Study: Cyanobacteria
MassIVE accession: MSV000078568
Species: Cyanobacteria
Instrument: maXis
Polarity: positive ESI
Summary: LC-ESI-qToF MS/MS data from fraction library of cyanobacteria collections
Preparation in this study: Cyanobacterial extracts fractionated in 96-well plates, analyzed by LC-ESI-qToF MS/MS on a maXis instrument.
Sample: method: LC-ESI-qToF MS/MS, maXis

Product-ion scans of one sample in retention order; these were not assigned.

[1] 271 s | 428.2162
m/z 119.0841/69, 125.0270/74, 137.0953/75, 141.0564/105, 145.1026/72, 149.1356/89, 157.0806/70, 161.1392/87, 169.0493/69, 178.0665/75, 180.0745/70, 192.0399/79, 204.0378/79, 217.1140/69, 226.9520/142, 251.9743/74, 259.1638/79, 265.0783/79, 267.1103/75, 303.1180/94, 307.1257/85, 321.6505/77, 336.1716/80, 353.1938/75, 368.1773/97, 369.2127/80, 371.1960/84, 374.2309/69, 383.1915/77, 389.1705/75, 398.1999/92, 410.2014/77, 411.2136/72, 412.2311/74, 420.1797/79, 428.2196/999.

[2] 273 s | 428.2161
m/z 107.0918/73, 153.0614/61, 159.0620/73, 164.0622/76, 166.0640/62, 169.0959/61, 170.1117/62, 176.1413/62, 179.0652/75, 194.0776/77, 203.1008/70, 205.0851/61, 208.0770/61, 221.1051/56, 234.1483/68, 269.8850/56, 272.8943/58, 289.1039/62, 296.1636/62, 297.9848/59, 300.1080/77, 320.1676/59, 324.8203/63, 348.2933/56, 349.9069/70, 351.0431/72, 372.1589/59, 373.2133/108, 387.2023/75, 407.9355/69, 408.2290/66, 408.6633/79, 425.8685/72, 426.2056/104, 426.2569/72, 428.2206/999.

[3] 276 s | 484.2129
m/z 129.0692/42, 143.0415/44, 153.0614/47, 164.0544/109, 165.0538/44, 166.0770/64, 167.0323/44, 175.0403/44, 178.0665/85, 179.0755/236, 204.0835/60, 216.0855/50, 217.0973/46, 218.0593/58, 230.1001/47, 236.0719/54, 255.1177/60, 270.1305/50, 274.1264/63, 284.1469/42, 290.1428/60, 338.1894/84, 354.1189/112, 356.1892/54, 370.2170/253, 371.2235/44, 374.2081/52, 388.2277/80, 404.2231/97, 418.1959/143, 421.1228/47, 450.2121/519, 451.2131/155, 452.2034/66, 481.2565/50, 484.2176/999.

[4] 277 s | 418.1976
m/z 121.1023/118, 124.0212/124, 135.1164/165, 140.0538/168, 152.0517/170, 178.0687/250, 185.1268/194, 194.0627/221, 208.0805/356, 209.0769/168, 216.0871/180, 218.0695/126, 222.0942/147, 224.0770/120, 226.0831/122, 230.1000/201, 234.1007/141, 236.0786/180, 238.0860/151, 256.1070/215, 270.1232/134, 274.1242/267, 284.1107/128, 350.1655/130, 351.1962/124, 352.1690/143, 356.2013/153, 370.2192/844, 371.1846/120, 384.1909/132, 386.1744/130, 386.2120/236, 388.1955/236, 388.2272/302, 402.2119/246, 404.2240/999.

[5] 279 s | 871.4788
m/z 131.0908/73, 151.1008/64, 159.0746/54, 183.1205/57, 198.0228/59, 225.1684/66, 246.1022/64, 246.1584/78, 256.1037/63, 260.1832/82, 372.2550/61, 394.2454/74, 402.1808/69, 414.2576/70, 418.2609/60, 441.2231/65, 446.2292/128, 448.1296/91, 448.2099/56, 449.1414/54, 451.4596/54, 464.2499/54, 466.1448/66, 467.1657/55, 467.5357/72, 468.1373/73, 480.2199/82, 481.2212/56, 481.2570/73, 486.2376/74, 739.3813/61, 741.3522/89, 799.6535/56, 867.4954/57, 869.4767/689, 871.4908/999.

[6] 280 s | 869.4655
m/z 122.0983/41, 139.0616/48, 187.0627/49, 194.0580/44, 292.1907/52, 384.2201/39, 391.1943/53, 396.2145/40, 401.2549/42, 410.1889/37, 412.2407/48, 414.3018/40, 416.1102/50, 424.1492/40, 429.2791/38, 444.2132/43, 445.2442/44, 446.2307/69, 458.2065/44, 460.2107/40, 464.2510/55, 466.1400/65, 480.2185/56, 481.2214/41, 482.1779/40, 519.2581/45, 599.8907/43, 621.2590/40, 661.1104/49, 703.4139/45, 811.4675/38, 816.5032/42, 841.0610/39, 851.3878/39, 857.4311/42, 869.4762/999.

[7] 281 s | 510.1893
m/z 107.0518/66, 131.0906/61, 135.0016/62, 144.0856/63, 145.0977/70, 155.0545/65, 161.0936/58, 174.0899/67, 198.9562/58, 203.1059/56, 220.0735/66, 234.0939/143, 258.2000/61, 265.1786/69, 270.0680/62, 293.1542/63, 312.0728/56, 312.2626/56, 318.0879/66, 323.1689/56, 328.1423/73, 344.0613/79, 358.2299/59, 376.1154/73, 376.2445/88, 376.2813/80, 380.2172/62, 398.2279/254, 404.2101/56, 405.1909/70, 411.2053/94, 446.0089/66, 482.2262/72, 491.3227/65, 507.7421/74, 510.1947/999.

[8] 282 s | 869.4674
m/z 161.0456/91, 172.1237/67, 202.1179/73, 213.1329/74, 219.0739/75, 220.0853/74, 239.1161/61, 305.1305/77, 313.1705/68, 330.2073/67, 347.1873/70, 375.1474/60, 387.2178/77, 390.2466/68, 398.2513/63, 404.2181/60, 405.6997/61, 408.1845/65, 412.2426/101, 426.2173/64, 428.1874/63, 446.2249/115, 447.2284/63, 462.1724/63, 480.2203/215, 503.2414/58, 666.3089/78, 688.0881/64, 732.3956/64, 743.3846/102, 805.4534/73, 813.4813/61, 846.3326/63, 849.4500/63, 867.4715/81, 869.4769/999.

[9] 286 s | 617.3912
m/z 103.9836/129, 145.0237/65, 153.0634/75, 159.0361/61, 181.0417/60, 213.0802/71, 216.1072/110, 217.1133/64, 225.0841/84, 239.0909/74, 243.0907/64, 245.1117/208, 257.1111/257, 258.1153/91, 267.0900/71, 281.0906/64, 287.1406/74, 287.1676/79, 289.0959/61, 291.1928/64, 306.0934/60, 313.1730/236, 329.1119/66, 330.1524/64, 331.1833/999, 331.2524/65, 332.0497/70, 332.1858/301, 333.1420/82, 333.1948/157, 347.1725/60, 347.2013/78, 347.2532/65, 381.1675/65, 529.1663/61, 575.2862/64.

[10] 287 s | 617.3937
m/z 109.8845/30, 127.0685/22, 184.0474/24, 213.0790/30, 216.1103/77, 231.0956/51, 237.0767/23, 243.0610/23, 245.1140/53, 249.0993/21, 253.1721/20, 257.1091/110, 258.1151/30, 261.0990/27, 280.1310/26, 309.2032/39, 313.1744/106, 326.1698/21, 329.1622/27, 331.1841/999, 332.1868/227, 333.1906/38, 345.1750/23, 367.1727/24, 425.1407/22, 520.1826/20.

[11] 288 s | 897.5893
m/z 216.1131/78, 239.0937/570, 240.0934/114, 241.1152/96, 245.1080/103, 251.0948/83, 255.0826/100, 257.1042/738, 258.1091/172, 269.1033/166, 273.0924/95, 275.1144/612, 289.1500/90, 307.1569/674, 308.1613/243, 313.1695/128, 325.1684/852, 326.1716/167, 327.1627/165, 331.1812/361, 341.1558/122, 343.1785/736, 344.1850/86, 409.2354/120, 411.2343/83, 439.2362/261, 448.2379/87, 462.2226/102, 465.2436/79, 479.2300/92, 507.2959/362, 508.3001/123, 611.3818/999, 612.3878/415, 613.3807/114, 617.4048/135.

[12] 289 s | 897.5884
m/z 227.0939/135, 239.0948/864, 240.0952/132, 243.0923/132, 251.0956/102, 255.0896/104, 257.1052/832, 258.1109/245, 259.1096/200, 261.0982/122, 267.0887/122, 269.1043/117, 273.1072/90, 275.1158/379, 276.1215/123, 280.2064/91, 285.1142/90, 307.1559/902, 308.1642/160, 309.1494/87, 325.1672/998, 326.1672/284, 331.1823/210, 341.1602/135, 343.1784/581, 344.1808/171, 411.2062/86, 412.2431/112, 422.2295/142, 427.2314/104, 439.2326/239, 480.2227/100, 507.2963/494, 508.2969/97, 611.3794/999, 612.3848/541.

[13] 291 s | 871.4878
m/z 107.0879/55, 206.0531/50, 211.1427/64, 280.1067/63, 316.0794/65, 320.1182/57, 354.0510/51, 360.2483/59, 390.2704/52, 396.2051/52, 397.2541/54, 398.2219/59, 414.2668/61, 429.2299/51, 430.2298/94, 432.2177/61, 434.2120/52, 444.2146/54, 446.2321/178, 463.2424/89, 464.2446/130, 465.2368/81, 466.2023/71, 470.1850/51, 478.1969/83, 479.2171/52, 480.2208/191, 483.2403/52, 484.2513/55, 512.3031/60, 662.7991/55, 741.3716/64, 742.3512/67, 867.4702/122, 869.4760/266, 871.4905/999.

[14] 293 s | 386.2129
m/z 97.0138/69, 131.0824/44, 143.0874/52, 149.0916/137, 166.0955/47, 178.0725/49, 179.0723/60, 181.0605/43, 189.0551/48, 195.1164/58, 201.0732/56, 208.0973/52, 209.0716/54, 220.0712/43, 228.0475/45, 229.0736/57, 233.0599/47, 235.1304/66, 247.0857/54, 248.1044/69, 263.1577/45, 291.1963/55, 306.1745/54, 307.2199/49, 309.2040/999, 310.2037/156, 311.2162/61, 311.2510/44, 325.1705/85, 343.1841/55, 344.0577/67, 345.9908/49, 363.1619/47, 366.1882/51, 369.2813/45, 384.3177/51.

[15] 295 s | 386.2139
m/z 97.0863/62, 131.0892/74, 134.9886/76, 135.1205/71, 149.0900/132, 154.1226/62, 166.0955/99, 178.0673/63, 185.0812/59, 191.0683/63, 195.0932/74, 229.0753/118, 235.1271/63, 241.0189/67, 243.0435/65, 247.0868/73, 248.0856/104, 260.1674/67, 264.2466/99, 272.1029/59, 288.1237/76, 288.1541/68, 292.2032/71, 307.1551/105, 309.0362/87, 309.2042/999, 310.2056/237, 330.2834/77, 339.2175/67, 349.0734/65, 356.1766/65, 358.1811/129, 360.1534/74, 369.1881/90, 370.1880/82, 386.2133/153.

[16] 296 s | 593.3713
m/z 133.1062/44, 135.0417/34, 147.0778/32, 149.0926/144, 166.0938/44, 171.0660/34, 173.0733/33, 183.0535/35, 195.1022/31, 200.0669/38, 213.0926/31, 224.0532/36, 227.0716/35, 264.2010/37, 291.2004/51, 307.1564/122, 309.2033/999, 309.2523/41, 310.1212/32, 310.2043/239, 311.2084/88, 325.1716/109, 327.2054/32, 343.1388/32, 343.1768/94, 344.1901/36, 351.1692/32, 383.1945/32, 401.1945/33, 438.2385/39, 450.1779/38, 453.1883/32, 479.2618/51, 499.2971/32, 575.3659/83, 591.3355/46.

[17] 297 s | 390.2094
m/z 99.0269/45, 145.0216/45, 148.0760/46, 149.1020/51, 152.0511/53, 153.0593/69, 166.0694/80, 175.1421/49, 178.0670/149, 179.0746/142, 198.0911/47, 232.1146/70, 233.2416/45, 235.1316/178, 247.1018/50, 248.1090/50, 251.2017/46, 272.1111/117, 273.1536/53, 309.2050/215, 310.2046/150, 313.1708/70, 326.2267/57, 340.1703/238, 341.1747/58, 342.2617/50, 350.1627/49, 354.1582/49, 358.1819/663, 359.1883/211, 360.1808/62, 372.1989/476, 374.2083/72, 375.1463/48, 388.1922/57, 390.2100/999.

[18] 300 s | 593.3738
m/z 155.1069/26, 207.0988/615, 208.1037/59, 229.0736/24, 291.1882/24, 292.1972/20, 307.1615/34, 309.2033/999, 310.2067/141, 311.2060/22, 325.1685/69, 326.1691/32, 343.1776/55, 479.2701/31, 574.3353/24.

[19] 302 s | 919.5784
m/z 150.9691/307, 229.0758/307, 230.0768/364, 256.0398/335, 265.1201/314, 275.1570/321, 299.1534/335, 306.1007/321, 309.1300/371, 346.1603/385, 351.1428/342, 380.0921/428, 405.1526/514, 416.2635/314, 448.2122/335, 464.1622/342, 465.2560/335, 479.2595/342, 481.2243/392, 501.2525/442, 504.2756/364, 529.2936/335, 633.3574/970, 634.3595/564, 635.3618/464, 680.3397/364, 704.3239/364, 789.9836/714, 791.9803/335, 804.3311/392, 838.4501/378, 860.4824/385, 874.1895/357, 915.4277/328, 916.4969/371, 917.4545/999.

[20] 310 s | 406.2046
m/z 153.0608/79, 157.1010/74, 159.1143/97, 164.0528/75, 166.0694/115, 178.0679/100, 179.0787/79, 192.0842/89, 193.0923/83, 193.1227/90, 201.1322/74, 222.0992/79, 226.1669/73, 248.1127/94, 249.1143/77, 252.1071/165, 274.1250/79, 276.1027/247, 277.1067/88, 304.1301/73, 338.1599/88, 339.1657/82, 354.1892/207, 356.1992/158, 357.1721/74, 358.1543/73, 372.2026/71, 374.2085/91, 383.1750/70, 386.2159/88, 388.2034/96, 388.2297/153, 389.1991/73, 390.2458/84, 404.2266/278, 406.2061/999.

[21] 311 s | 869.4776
m/z 107.9666/65, 129.0760/65, 162.1086/96, 184.0483/73, 185.1026/67, 191.1038/128, 207.1050/97, 208.0769/87, 217.1171/73, 235.1054/80, 265.1398/67, 268.0965/67, 283.1862/76, 347.1238/67, 372.2387/73, 391.2607/79, 396.2120/67, 404.2271/71, 405.0659/80, 407.2274/68, 420.2193/105, 426.2246/104, 445.2139/73, 450.1989/67, 462.2353/79, 480.2204/218, 521.3037/87, 753.3701/67, 770.3524/88, 771.6840/68, 815.8798/68, 820.3990/70, 825.7767/67, 831.4783/70, 867.4567/148, 869.4747/999.

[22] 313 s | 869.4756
m/z 90.9779/60, 204.0949/88, 238.1020/80, 253.1031/62, 256.1386/74, 259.2018/65, 260.0996/66, 275.1638/62, 276.1317/60, 301.1565/68, 305.1443/72, 313.1844/74, 316.1217/72, 319.1852/65, 388.2211/65, 396.1684/89, 412.2502/66, 414.2525/60, 414.2809/60, 428.2279/99, 430.2436/63, 450.1399/60, 466.2203/69, 479.1895/72, 480.2299/77, 593.1721/65, 627.3026/68, 660.3867/71, 766.7611/68, 807.3990/66, 826.8864/71, 831.4531/62, 841.4149/69, 848.4716/79, 867.4567/185, 869.4788/999.

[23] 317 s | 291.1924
m/z 88.0356/73, 93.0701/72, 115.9538/75, 124.1106/78, 125.0634/78, 127.0697/75, 133.0972/59, 133.9526/65, 136.0078/73, 142.1226/78, 144.1008/80, 152.9612/60, 160.1329/260, 171.0190/59, 188.0574/64, 191.1040/101, 211.9499/77, 220.9310/60, 232.1524/64, 253.1953/70, 266.0124/85, 270.1860/65, 273.2098/65, 273.7959/82, 274.2142/65, 288.2959/67, 289.1315/55, 289.1716/78, 289.2089/75, 291.1936/999.

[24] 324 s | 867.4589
m/z 100.0777/98, 129.0515/102, 186.1144/98, 192.0849/100, 223.1552/120, 226.9763/120, 227.0633/118, 242.1142/100, 242.9198/111, 278.1135/93, 338.8957/95, 371.1388/104, 374.2658/142, 379.2483/95, 398.2239/115, 398.9032/98, 409.1544/104, 413.2661/107, 422.2871/100, 426.1971/100, 439.2272/104, 444.2234/333, 451.2269/104, 538.2695/100, 565.0715/153, 641.3520/109, 661.3351/98, 665.3018/100, 691.6726/124, 692.7458/93, 695.4090/93, 737.7645/100, 811.4800/175, 852.4144/93, 865.4360/109, 867.4549/999.

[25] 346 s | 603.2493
m/z 120.0856/60, 123.0805/66, 135.0820/65, 146.0912/79, 149.0718/65, 161.0425/74, 173.0799/62, 202.1227/79, 227.0074/62, 230.1090/60, 287.1266/65, 287.1597/111, 305.1537/60, 345.1607/62, 368.2197/120, 374.1710/66, 384.2109/60, 398.2290/195, 399.2332/69, 404.2285/83, 432.2171/68, 435.1436/68, 450.0548/69, 454.5024/64, 466.8839/62, 473.1911/60, 475.8265/61, 478.2430/77, 504.1881/62, 514.2805/66, 522.1992/66, 540.0048/68, 552.2860/65, 567.2665/72, 601.2541/61, 603.2509/999.

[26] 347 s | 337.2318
m/z 64.9905/48, 107.0926/44, 175.1068/45, 177.1217/42, 195.1538/35, 207.0980/66, 209.1141/42, 213.1263/32, 214.9195/33, 217.1922/37, 218.9347/42, 221.1159/40, 247.1229/38, 254.0780/39, 258.2813/51, 259.0053/49, 259.2007/45, 260.2077/46, 267.0115/49, 267.1221/48, 278.1248/62, 280.9027/46, 289.1805/32, 293.2122/30, 297.1734/37, 298.1314/32, 317.2214/39, 317.7319/41, 319.1168/34, 335.0984/40, 335.1712/37, 335.2197/119, 337.2334/999.

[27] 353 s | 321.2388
m/z 97.0652/62, 132.9832/63, 149.9012/59, 161.0498/68, 167.1494/63, 168.0098/87, 173.0927/71, 179.1052/71, 179.1451/67, 183.0924/63, 185.1309/59, 207.1064/59, 211.1436/63, 219.1405/77, 225.1013/93, 241.0356/73, 242.9610/71, 245.2211/60, 246.9442/88, 252.9592/82, 257.1955/70, 262.1431/59, 265.1933/62, 270.0894/70, 275.1953/62, 277.2191/67, 298.9112/71, 300.9237/63, 301.2118/59, 303.2318/130, 304.1182/81, 305.1323/60, 319.1380/59, 319.1802/60, 319.2129/156, 321.2394/999.

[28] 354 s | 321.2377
m/z 109.0682/108, 131.0856/64, 147.1125/72, 163.1145/72, 167.1546/88, 182.9067/68, 189.0858/75, 213.1405/68, 219.0639/94, 219.1375/70, 221.2724/70, 224.1708/88, 227.9435/70, 239.8908/77, 255.2113/132, 257.1956/83, 263.2300/92, 275.1964/101, 276.2030/73, 284.2070/64, 286.7521/72, 301.2150/51, 303.2212/53, 318.2018/116, 319.2161/149, 321.2398/999.

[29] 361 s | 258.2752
m/z 95.8718/36, 96.0882/43, 98.1058/34, 127.9453/36, 128.0489/54, 170.1093/33, 177.9047/38, 181.1280/33, 187.0650/33, 189.0831/33, 196.9100/34, 200.9346/39, 204.9115/33, 216.9353/29, 217.1493/41, 217.9741/28, 218.0035/39, 229.0760/37, 229.1784/33, 234.9591/34, 237.1144/42, 240.1545/28, 240.2690/27, 245.0515/47, 254.7713/35, 256.2588/72, 256.2997/599, 258.2790/999.

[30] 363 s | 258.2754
m/z 101.9245/59, 120.0884/51, 149.0410/45, 162.9682/47, 175.1604/41, 196.2349/46, 204.0720/45, 218.1004/52, 222.9376/48, 227.0776/61, 229.1785/40, 236.9429/58, 240.1453/40, 240.2655/53, 241.0280/60, 241.2690/48, 256.3002/772, 258.2783/999.

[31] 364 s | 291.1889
m/z 97.9915/63, 105.8857/60, 115.0549/87, 124.9937/85, 136.9765/79, 141.1061/57, 146.1208/134, 149.0235/128, 157.0981/51, 160.1324/376, 160.9070/64, 161.1367/61, 166.0513/69, 191.1146/74, 219.1802/74, 224.1425/54, 227.0992/63, 230.7415/55, 247.9945/61, 260.1159/51, 261.0988/79, 267.1202/57, 271.1977/66, 271.2435/54, 273.2112/109, 274.2175/64, 274.9858/55, 289.1266/63, 289.1748/48, 289.2081/51, 291.1920/999.

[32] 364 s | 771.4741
m/z 121.0257/58, 133.9795/61, 158.0173/63, 191.0128/60, 196.1205/72, 204.0777/63, 233.1295/60, 250.0827/58, 262.9445/70, 267.1007/60, 271.2075/84, 286.0905/61, 292.2252/57, 334.1936/67, 345.1404/63, 348.2489/60, 364.1755/78, 372.1975/58, 374.2041/60, 388.1978/63, 412.2434/81, 422.2341/66, 482.2049/78, 491.1822/60, 508.2226/63, 567.1083/75, 577.9736/67, 581.3464/80, 587.8511/73, 622.2275/64, 679.3736/58, 694.7549/75, 743.3258/72, 750.5425/90, 769.5839/77, 771.4826/999.

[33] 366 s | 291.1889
m/z 140.1057/17, 142.1207/24, 144.0972/20, 149.0243/15, 160.1328/59, 170.1015/28, 172.1214/23, 181.0906/17, 184.0454/24, 187.1521/27, 198.9706/17, 214.9211/13, 215.1075/17, 215.1746/20, 217.1494/17, 219.1407/21, 220.9356/21, 226.9517/19, 243.0992/17, 245.0671/25, 247.1180/19, 250.1207/19, 251.0373/17, 253.1035/19, 273.2159/32, 273.2531/17, 274.1287/17, 281.1578/20, 289.1543/22, 289.2184/17, 289.2937/21, 291.1927/999.

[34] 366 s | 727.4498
m/z 139.0666/62, 154.0331/54, 156.9536/54, 169.0987/54, 178.1198/65, 200.0921/61, 227.9481/72, 262.0903/59, 268.9610/54, 286.1345/55, 287.1452/64, 288.1543/64, 291.1854/65, 294.1060/62, 312.1964/62, 315.1920/58, 333.1760/61, 343.2191/67, 389.2494/71, 401.1681/87, 403.0635/55, 420.8861/72, 432.7088/55, 440.2334/64, 458.2289/74, 463.2090/56, 478.2370/72, 555.7645/68, 625.1002/56, 670.7502/61, 684.8777/62, 687.4057/61, 691.2247/65, 724.3413/55, 725.3110/58, 727.4575/999.

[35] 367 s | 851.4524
m/z 111.0836/61, 151.0472/76, 189.1174/71, 232.1040/73, 246.0808/74, 248.1860/61, 291.1890/63, 312.1720/61, 364.1115/60, 365.1678/60, 366.1115/79, 375.2828/74, 388.2571/67, 390.2357/74, 391.2663/61, 394.2358/70, 396.2026/70, 398.2285/102, 399.2139/71, 412.2238/61, 422.2388/93, 440.2253/60, 464.1949/60, 471.2051/71, 481.2229/80, 618.1500/64, 622.1241/76, 652.3719/67, 694.4045/70, 697.0341/68, 719.8129/63, 756.7875/61, 761.8266/68, 777.4880/80, 834.4343/74, 851.4650/999.

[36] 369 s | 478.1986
m/z 147.0846/50, 153.1649/47, 187.0759/38, 216.1330/37, 219.1066/48, 230.1072/37, 233.0505/41, 234.0865/64, 234.1150/43, 239.9942/57, 274.0825/42, 287.1641/58, 288.1069/39, 288.1542/40, 291.2328/44, 301.1468/38, 309.1904/52, 310.0851/40, 316.1908/45, 318.1136/60, 319.1149/66, 344.2575/39, 360.9096/43, 367.6509/53, 381.2277/40, 394.1880/66, 398.3114/55, 402.4244/56, 406.0130/58, 442.2689/52, 445.1779/41, 460.1920/262, 461.1953/115, 462.2051/52, 476.3371/42, 478.2040/999.

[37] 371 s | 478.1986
m/z 133.0827/65, 151.0372/60, 161.0938/62, 167.0631/65, 178.0560/78, 189.1090/54, 201.0843/55, 202.0729/59, 202.1244/70, 219.0986/74, 220.0826/65, 220.1062/70, 224.8790/54, 234.0936/62, 235.1025/56, 237.1848/67, 259.9555/67, 263.1672/55, 272.9537/54, 282.0894/62, 301.1408/62, 305.9449/69, 316.1889/65, 318.1174/62, 318.1558/59, 319.1139/60, 324.1000/78, 325.9153/69, 361.1667/60, 369.2245/63, 373.1272/71, 444.2169/62, 457.2325/69, 460.1875/136, 461.1956/88, 478.2029/999.

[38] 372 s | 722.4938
m/z 153.0960/394, 164.1235/568, 187.0568/394, 203.1010/339, 205.1223/385, 208.0768/339, 208.0998/458, 235.1238/458, 242.1053/477, 247.0209/367, 253.1065/394, 258.1811/532, 283.0929/449, 291.2396/376, 294.1332/422, 301.1398/403, 312.1857/339, 349.2746/403, 365.2453/495, 382.2224/330, 389.0451/431, 393.1574/385, 394.1167/348, 435.1543/596, 444.2085/394, 475.1782/330, 524.2315/339, 536.3331/385, 655.7282/330, 672.3279/358, 683.2897/367, 704.3073/339, 704.3549/358, 706.2732/330, 720.3940/422, 722.4901/999.

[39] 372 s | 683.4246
m/z 148.0880/17, 149.0947/16, 162.0958/13, 185.1351/13, 208.0685/13, 243.1236/13, 258.2102/16, 262.9223/13, 265.9641/14, 277.1320/16, 291.1924/22, 306.1193/16, 315.1588/13, 326.1708/13, 335.1479/14, 336.1978/14, 349.1338/16, 372.1981/13, 386.1193/16, 397.1531/14, 419.1838/13, 422.2389/13, 430.1921/13, 445.7034/17, 464.1821/14, 474.5111/13, 534.2391/16, 561.1777/14, 598.3264/14, 613.3408/15, 618.7836/17, 625.5686/14, 641.2133/14, 663.2939/15, 680.4826/16, 683.4324/999.

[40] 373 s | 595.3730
m/z 137.0373/65, 158.9569/67, 171.0659/86, 174.1298/65, 176.1074/53, 180.0827/62, 186.0867/63, 217.1203/57, 217.9068/56, 222.0860/53, 230.1165/75, 235.1259/144, 243.1169/105, 255.9609/55, 263.1256/59, 273.1284/50, 278.9569/69, 280.1280/65, 285.9160/57, 301.1402/55, 325.1976/79, 411.1580/75, 420.2499/69, 432.8003/55, 464.2465/63, 469.2462/60, 492.8999/66, 508.2458/52, 510.8240/69, 543.9925/70, 551.3221/63, 554.6863/105, 562.8759/62, 577.7305/52, 592.2894/53, 595.3806/999.
